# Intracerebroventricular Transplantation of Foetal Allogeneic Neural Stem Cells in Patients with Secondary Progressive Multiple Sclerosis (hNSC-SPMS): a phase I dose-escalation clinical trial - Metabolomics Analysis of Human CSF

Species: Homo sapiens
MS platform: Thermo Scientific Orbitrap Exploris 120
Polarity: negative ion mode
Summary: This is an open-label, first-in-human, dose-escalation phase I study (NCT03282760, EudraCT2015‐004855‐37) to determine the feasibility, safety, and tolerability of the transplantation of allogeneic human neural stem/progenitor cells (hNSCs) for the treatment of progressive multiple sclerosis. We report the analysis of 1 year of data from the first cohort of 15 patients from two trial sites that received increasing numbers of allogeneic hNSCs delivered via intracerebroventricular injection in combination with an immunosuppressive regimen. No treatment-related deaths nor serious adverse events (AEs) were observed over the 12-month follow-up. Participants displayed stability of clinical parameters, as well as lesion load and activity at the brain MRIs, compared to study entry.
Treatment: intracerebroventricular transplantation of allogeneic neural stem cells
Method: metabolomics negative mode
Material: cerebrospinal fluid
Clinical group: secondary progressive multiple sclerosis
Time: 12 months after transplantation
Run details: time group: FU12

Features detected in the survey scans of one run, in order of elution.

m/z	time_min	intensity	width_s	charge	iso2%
605.0044	0.69	5.0e5	1	-	-
724.9843	0.69	4.8e5	1	-	-
343.0621	0.69	4.8e5	1	-	-
317.0231	0.69	4.2e5	1	-	-
249.0469	0.69	4.2e5	2	-	-
295.0524	0.69	3.9e5	1	-	-
125.0244	0.69	3.9e5	2	-	-
211.0823	0.69	3.8e5	2	-	-
806.9878	0.69	3.7e5	1	-	-
130.0510	0.69	3.6e5	1	-	-
589.0715	0.69	3.3e5	1	-	-
331.0500	0.69	3.2e5	2	-	-
495.0562	0.69	3.1e5	2	-	-
425.0653	0.69	2.8e5	1	-	-
553.0120	0.69	2.7e5	1	-	-
186.0384	0.69	2.7e5	2	-	-
459.0584	0.69	2.7e5	1	-	-
673.0279	0.69	2.4e5	3	-	-
642.9810	0.69	9.8e5	8	-	-
154.0622	0.69	7.5e5	2	-	-
413.0531	0.69	4.0e5	1	-	-
377.0555	0.69	3.3e5	1	-	-
546.9624	0.69	3.2e5	7	-	-
297.1191	0.69	8.3e5	1	-	-
199.0379	0.70	1.3e6	1	-	-
199.0588	0.70	1.2e6	1	-	-
165.0769	0.70	9.6e5	1	-	-
157.0871	0.70	4.5e5	1	-	-
85.0295	0.70	1.2e6	2	-	-
226.9964	0.70	1.1e6	1	-	-
145.0142	0.70	1.0e6	1	-	-
197.0431	0.70	8.3e5	1	-	-
191.0197	0.70	8.1e5	1	-	-
296.1351	0.70	7.9e5	1	-	-
184.0591	0.70	7.2e5	1	-	-
353.0725	0.70	6.1e5	1	-	-
83.0139	0.70	5.0e5	1	-	-
73.0295	0.70	4.4e5	3	-	-
245.0778	0.70	4.1e5	1	-	-
167.0438	0.70	3.7e5	4	-	-
183.0275	0.70	3.0e5	2	-	-
464.9592	0.70	2.5e5	8	-	-
130.9442	0.70	2.5e5	4	-	-
316.9843	0.71	3.5e5	8	-	-
100.9336	0.71	3.4e5	2	-	-
398.9874	0.71	3.1e5	6	-	-
860.9950	0.71	2.2e5	8	-	-
521.1371	0.71	2.0e5	2	-	-
93.0014	0.71	1.4e5	2	-	-
164.0717	0.71	9.1e5	2	-	-
153.0169	0.71	7.5e5	1	-	-
575.9970	0.71	6.3e5	7	-	-
370.9923	0.71	4.0e5	3	-	-
567.0274	0.71	3.3e5	3	-	-
288.9894	0.71	3.1e5	4	-	-
658.9761	0.71	2.7e5	7	-	-
452.9957	0.71	2.2e5	2	-	-
710.9688	0.71	2.1e5	2	-	-
480.9905	0.71	2.1e5	6	-	-
572.9587	0.71	2.0e5	7	-	-
495.0061	0.72	1.1e6	8	-	-
600.9709	0.72	8.2e5	6	-	-
666.9424	0.72	7.5e5	6	-	-
844.9639	0.72	7.3e5	6	1	-
579.9667	0.72	5.0e5	6	-	-
329.9877	0.72	4.7e5	8	-	-
624.9320	0.72	4.2e5	5	-	-
681.4596	0.72	3.6e5	6	-	-
246.0748	0.72	3.5e5	2	-	-
577.0098	0.72	3.5e5	8	-	-
764.9769	0.72	3.2e5	4	-	-
628.9653	0.72	3.0e5	4	-	-
525.0164	0.72	2.9e5	3	-	-
221.0019	0.72	2.8e5	4	-	-
585.9653	0.72	2.8e5	5	-	-
635.9910	0.72	2.6e5	6	-	-
408.9693	0.72	2.5e5	4	-	-
613.9601	0.72	2.2e5	6	-	-
241.0565	0.72	1.7e5	4	-	-
667.9685	0.72	1.6e5	1	-	-
93.0207	0.72	1.5e5	3	-	-
576.9729	0.72	1.4e5	2	-	-
696.9890	0.72	1.3e6	7	1	-
75.0088	0.72	1.2e6	5	-	-
591.0250	0.72	1.0e6	8	-	-
720.9503	0.72	1.0e6	6	-	-
436.9642	0.72	8.9e5	8	-	-
558.9612	0.72	7.0e5	4	-	-
584.9392	0.72	6.8e5	7	-	-
354.9611	0.72	6.3e5	8	-	-
682.9743	0.72	4.8e5	8	-	-
926.9670	0.72	4.5e5	6	-	-
533.9859	0.72	3.9e5	7	-	-
572.9756	0.72	3.6e5	4	-	-
278.9865	0.72	3.2e5	7	-	-
124.0016	0.72	3.0e5	5	-	-
428.9769	0.72	2.2e5	8	-	-
596.9367	0.72	2.2e5	4	-	-
626.9661	0.72	2.2e5	4	-	-
549.0142	0.72	2.0e5	5	-	-
504.9517	0.72	1.8e5	5	-	-
559.4626	0.72	1.8e5	4	-	-
244.9632	0.72	1.7e5	4	-	-
672.9414	0.72	1.7e5	4	-	-
643.9839	0.72	1.7e5	3	-	-
654.9792	0.72	1.6e5	2	-	-
114.0278	0.72	1.5e5	2	-	-
632.9487	0.73	6.9e5	6	1	-
467.0112	0.73	6.4e5	4	-	-
493.9939	0.73	6.2e5	7	-	-
778.9922	0.73	5.6e5	8	-	-
830.9484	0.73	3.4e5	6	-	-
706.9349	0.73	3.0e5	6	-	-
755.9531	0.73	2.8e5	1	-	-
597.9459	0.73	2.5e5	2	-	-
619.9300	0.73	2.0e5	6	-	-
574.9526	0.73	1.8e5	2	-	-
730.8956	0.73	1.7e5	4	-	-
443.0137	0.73	1.6e5	2	-	-
615.9537	0.73	1.6e5	2	-	-
576.9976	0.73	1.5e5	7	-	-
91.0221	0.73	1.1e6	6	-	-
620.9679	0.73	5.8e5	6	-	-
483.9659	0.73	3.7e5	3	-	-
623.9232	0.73	3.5e5	6	-	-
566.4706	0.73	3.4e5	6	-	-
709.9788	0.73	3.3e5	6	-	-
490.9724	0.73	3.2e5	4	-	-
587.9806	0.73	2.3e5	6	-	-
326.9663	0.73	2.2e5	4	-	-
544.9636	0.73	2.2e5	4	-	-
869.9287	0.73	2.2e5	2	-	-
660.9306	0.73	2.1e5	2	-	-
517.4532	0.73	2.1e5	4	-	-
645.9368	0.73	1.9e5	2	-	-
232.9655	0.74	1.2e6	9	-	-
182.9887	0.74	8.4e5	10	-	-
360.9895	0.74	7.1e5	7	-	-
744.9116	0.74	7.0e5	6	-	-
164.9781	0.74	5.3e5	9	-	-
640.9641	0.74	4.8e5	6	-	-
658.0003	0.74	3.5e5	8	-	-
495.9462	0.74	2.8e5	5	-	-
576.9520	0.74	2.6e5	8	-	-
657.9173	0.74	2.4e5	4	-	-
818.9270	0.74	2.2e5	5	-	-
712.9835	0.74	1.8e5	3	-	-
314.9687	0.74	1.1e6	8	-	-
545.9727	0.74	1.1e6	6	-	-
908.9177	0.74	5.2e5	6	-	-
538.9648	0.74	5.1e5	6	-	-
497.9631	0.74	4.0e5	3	-	-
630.9597	0.74	3.9e5	7	-	-
509.9438	0.74	3.4e5	5	-	-
529.9400	0.74	2.6e5	6	-	-
850.8754	0.74	2.5e5	6	-	-
382.9560	0.74	2.4e5	7	-	-
740.9789	0.74	2.3e5	5	-	-
592.4487	0.74	2.3e5	5	-	-
412.9925	0.74	2.0e5	2	-	-
795.4396	0.74	1.8e5	5	-	-
518.9674	0.74	9.5e5	8	-	-
528.9322	0.74	4.5e5	6	-	-
548.9289	0.74	4.1e5	3	-	-
606.9418	0.74	4.0e5	6	1	-
696.9323	0.74	3.7e5	6	-	-
854.9094	0.74	3.3e5	6	-	-
750.8934	0.74	2.8e5	5	-	-
611.4369	0.74	2.6e5	5	-	-
654.9211	0.74	2.5e5	7	-	-
618.9227	0.74	2.4e5	6	-	-
346.9739	0.74	2.1e5	6	-	-
476.9575	0.74	1.9e5	3	-	-
590.9888	0.74	1.8e5	4	-	-
578.9546	0.74	1.8e5	2	-	-
98.0248	0.74	1.6e5	4	-	-
638.9472	0.75	1.4e6	6	-	-
622.9160	0.75	1.0e6	6	-	-
589.9301	0.75	4.6e5	5	-	-
950.9282	0.75	4.5e5	6	-	-
777.8974	0.75	3.8e5	3	-	-
524.9956	0.75	3.6e5	7	-	-
738.9134	0.75	3.5e5	3	-	-
553.9882	0.75	3.5e5	6	-	-
626.9372	0.75	3.4e5	6	-	-
451.9834	0.75	3.1e5	7	-	-
753.9074	0.75	3.1e5	4	-	-
713.4363	0.75	3.0e5	5	-	-
585.9364	0.75	2.9e5	4	-	-
966.9592	0.75	2.6e5	6	-	-
736.8958	0.75	2.5e5	5	-	-
546.4744	0.75	2.5e5	6	-	-
566.9478	0.75	2.3e5	4	-	-
302.9477	0.75	2.2e5	3	-	-
671.9046	0.75	2.1e5	2	-	-
749.9455	0.75	2.1e5	5	-	-
791.8952	0.75	2.1e5	2	-	-
894.9016	0.75	2.0e5	6	-	-
713.9133	0.75	1.8e5	4	-	-
786.9221	0.75	1.4e6	6	-	-
639.9565	0.75	1.1e6	6	-	-
606.9705	0.75	1.1e6	6	-	-
802.9534	0.75	9.2e5	6	1	-
659.9523	0.75	8.1e5	6	2	-
442.9927	0.75	7.1e5	7	-	-
524.9675	0.75	6.8e5	6	-	-
721.9589	0.75	6.1e5	6	-	-
733.9402	0.75	6.0e5	5	-	-
681.9631	0.75	5.7e5	6	-	-
320.9971	0.75	5.5e5	7	-	-
570.9417	0.75	5.1e5	6	-	-
688.9731	0.75	5.1e5	5	-	-
728.8804	0.75	4.2e5	6	-	-
619.4524	0.75	3.8e5	3	-	-
772.9065	0.75	3.8e5	6	1	-
667.9399	0.75	3.6e5	6	-	-
672.9707	0.75	3.3e5	8	-	-
599.4566	0.75	3.3e5	6	-	-
690.9034	0.75	3.3e5	6	-	-
656.9104	0.75	3.0e5	6	-	-
582.9222	0.75	2.9e5	6	-	-
870.9404	0.75	2.9e5	6	-	-
717.9073	0.75	2.8e5	5	-	-
788.9379	0.75	2.8e5	7	-	-
847.9205	0.75	2.6e5	5	-	-
782.9293	0.75	2.5e5	4	-	-
429.0232	0.75	2.4e5	6	-	-
653.4461	0.75	2.4e5	4	-	-
600.4642	0.75	2.3e5	5	-	-
820.9163	0.75	2.2e5	4	-	-
802.8967	0.75	2.2e5	6	-	-
635.9044	0.75	2.2e5	5	-	-
871.8817	0.75	2.1e5	3	-	-
814.9049	0.75	2.1e5	1	-	-
727.4338	0.75	2.0e5	4	-	-
912.9510	0.75	2.0e5	4	-	-
570.4353	0.75	1.9e5	6	-	-
811.8897	0.75	1.9e5	5	-	-
900.9304	0.75	1.8e5	5	-	-
860.9373	0.75	1.8e5	5	-	-
458.9098	0.75	1.7e5	3	-	-
93.0207	0.75	1.4e5	26	-	-
586.9743	0.76	1.2e6	6	-	-
557.9535	0.76	1.1e6	6	-	-
868.9251	0.76	1.1e6	6	-	-
630.9318	0.76	7.6e5	6	-	-
647.9716	0.76	7.6e5	6	2	-
610.9353	0.76	7.3e5	6	-	-
590.9677	0.76	7.2e5	7	-	-
826.9147	0.76	7.0e5	6	-	-
508.9644	0.76	6.5e5	7	-	-
663.9178	0.76	6.4e5	6	1	-
504.9711	0.76	6.0e5	6	2	-
662.9086	0.76	5.7e5	7	-	-
548.9569	0.76	5.5e5	7	-	-
892.8861	0.76	5.4e5	6	-	-
644.9288	0.76	5.0e5	6	-	-
753.9361	0.76	4.8e5	5	-	-
693.9456	0.76	4.7e5	5	-	-
466.9539	0.76	4.6e5	8	-	-
603.9276	0.76	3.9e5	6	-	-
697.9111	0.76	3.8e5	6	-	-
512.9866	0.76	3.2e5	5	-	-
700.9256	0.76	3.1e5	5	1	-
716.8998	0.76	3.1e5	5	-	-
798.9031	0.76	3.0e5	6	-	-
558.4549	0.76	2.9e5	6	-	-
565.9402	0.76	2.7e5	6	-	-
768.8727	0.76	2.6e5	6	-	-
578.4511	0.76	2.4e5	6	-	-
564.8742	0.76	2.1e5	4	-	-
932.8786	0.76	2.0e5	5	1	-
732.9024	0.76	2.0e5	5	-	-
834.8446	0.76	1.8e5	6	-	-
729.9475	0.76	1.8e5	2	-	-
157.0871	0.76	1.5e5	1	-	-
565.9688	0.76	1.2e6	6	-	-
556.9441	0.76	1.0e6	7	-	-
536.9479	0.76	6.3e5	5	-	-
884.9564	0.76	6.2e5	6	-	-
724.9154	0.76	4.2e5	5	-	-
580.9054	0.76	3.4e5	8	-	-
806.9183	0.76	3.4e5	4	-	-
120.0316	0.76	2.9e5	56	-	-
778.9345	0.76	2.8e5	4	-	-
701.4556	0.76	2.8e5	3	-	-
851.8840	0.76	2.8e5	4	-	-
767.9338	0.76	2.8e5	6	-	-
475.9502	0.76	2.8e5	5	-	-
695.8945	0.76	2.4e5	4	-	-
808.9353	0.76	2.2e5	5	-	-
705.4207	0.76	1.8e5	5	-	-
669.4791	0.77	2.2e5	6	-	-
754.4381	0.77	1.8e5	2	-	-
577.9494	0.77	8.7e5	6	-	-
661.9696	0.77	4.2e5	6	-	-
601.9106	0.77	3.0e5	6	-	-
758.9084	0.77	2.8e5	6	-	-
675.8979	0.77	2.3e5	6	-	-
494.9488	0.77	2.2e5	8	-	-
542.9287	0.77	2.2e5	8	-	-
835.9396	0.77	2.0e5	3	-	-
775.4431	0.77	1.9e5	3	-	-
861.9174	0.77	1.9e5	5	-	-
551.9536	0.77	1.8e5	1	-	-
741.9559	0.78	3.4e5	6	-	-
562.9259	0.78	3.1e5	6	-	-
755.9528	0.78	2.8e5	4	-	-
652.4387	0.78	2.7e5	6	-	-
720.9215	0.78	2.6e5	5	-	-
625.9402	0.78	2.4e5	6	-	-
832.8964	0.78	2.4e5	3	-	-
712.9063	0.78	1.9e5	5	-	-
789.8782	0.78	1.7e5	2	-	-
678.9230	0.78	1.7e5	3	-	-
802.9256	0.78	1.6e5	3	-	-
852.8915	0.78	1.5e5	1	-	-
966.9015	0.78	1.5e5	4	-	-
712.9347	0.78	7.0e5	6	-	-
671.9330	0.78	6.8e5	6	-	-
745.9204	0.78	6.1e5	6	1	-
827.9228	0.78	5.7e5	4	1	-
685.9309	0.78	5.2e5	6	-	-
581.9144	0.78	4.1e5	5	-	-
227.1013	0.78	4.0e5	4	-	-
787.9282	0.78	3.7e5	5	-	-
607.4722	0.78	3.5e5	6	-	-
573.9557	0.78	3.3e5	6	-	-
779.9142	0.78	2.8e5	6	-	-
679.9200	0.78	2.6e5	5	-	-
702.9713	0.78	2.0e5	2	-	-
494.9950	0.78	2.0e5	6	-	-
525.4691	0.78	2.0e5	2	-	-
806.8902	0.78	1.4e5	3	-	-
611.9431	0.78	5.9e5	6	-	-
569.9338	0.78	5.9e5	6	-	-
591.9472	0.78	5.7e5	6	-	-
683.9137	0.78	4.3e5	6	-	-
647.9439	0.78	4.1e5	7	-	-
587.4759	0.78	3.9e5	6	-	-
714.9521	0.78	3.6e5	6	-	-
659.9246	0.78	3.6e5	6	-	-
757.9014	0.78	3.6e5	4	-	-
765.9169	0.78	3.5e5	5	-	-
614.9289	0.78	3.1e5	7	-	-
859.9007	0.78	2.6e5	5	-	-
769.8809	0.78	2.6e5	5	-	-
818.8991	0.78	2.6e5	5	-	-
546.9791	0.78	2.4e5	2	-	-
524.9387	0.78	2.0e5	5	-	-
885.9603	0.78	1.9e5	3	-	-
903.0057	0.78	1.3e5	2	-	-
774.9416	0.79	6.1e5	4	-	-
810.8834	0.79	5.8e5	6	-	-
142.9962	0.79	4.9e5	8	-	-
594.9896	0.79	3.4e5	6	-	-
839.9039	0.79	3.2e5	4	-	-
628.4774	0.79	3.2e5	2	2	-
642.9122	0.79	2.9e5	6	-	-
672.4347	0.79	2.7e5	5	-	-
880.9062	0.79	2.6e5	3	-	-
799.9100	0.79	2.2e5	5	-	-
884.8991	0.79	2.2e5	6	-	-
814.9065	0.79	2.0e5	2	-	-
621.4694	0.79	1.9e5	2	-	-
921.9074	0.79	1.9e5	2	-	-
740.0031	0.79	1.8e5	6	-	-
693.9180	0.79	1.7e5	4	-	-
828.4252	0.79	1.7e5	2	-	-
616.9442	0.79	1.7e5	3	-	-
754.9733	0.79	1.6e5	2	-	-
496.0097	0.79	1.6e5	2	-	-
553.0114	0.79	1.4e5	2	-	-
127.0377	0.79	1.4e5	3	-	-
586.9328	0.79	1.2e5	2	-	-
618.9509	0.79	1.0e6	6	-	-
627.9758	0.79	9.2e5	6	1	-
692.9385	0.79	8.7e5	6	-	-
651.9371	0.79	8.6e5	6	1	-
668.9773	0.79	5.7e5	4	-	-
567.0062	0.79	4.9e5	4	-	-
726.9321	0.79	4.9e5	3	-	-
673.9503	0.79	4.6e5	6	-	-
708.9413	0.79	4.1e5	3	-	-
794.9377	0.79	3.6e5	5	-	-
693.4400	0.79	3.0e5	4	-	-
722.4613	0.79	3.0e5	6	2	-
815.9429	0.79	2.9e5	6	-	-
594.9609	0.79	2.8e5	6	-	-
649.0094	0.79	2.6e5	5	-	-
770.9477	0.79	2.4e5	2	-	-
782.9571	0.79	2.4e5	5	-	-
909.9243	0.79	2.2e5	6	-	-
746.4222	0.79	2.1e5	4	-	-
691.9015	0.79	1.9e5	3	-	-
709.8923	0.79	1.9e5	1	-	-
559.4628	0.79	1.7e5	2	-	-
470.9875	0.79	1.6e5	3	-	-
213.0856	0.79	1.6e5	4	-	-
640.9354	0.79	1.5e5	6	-	-
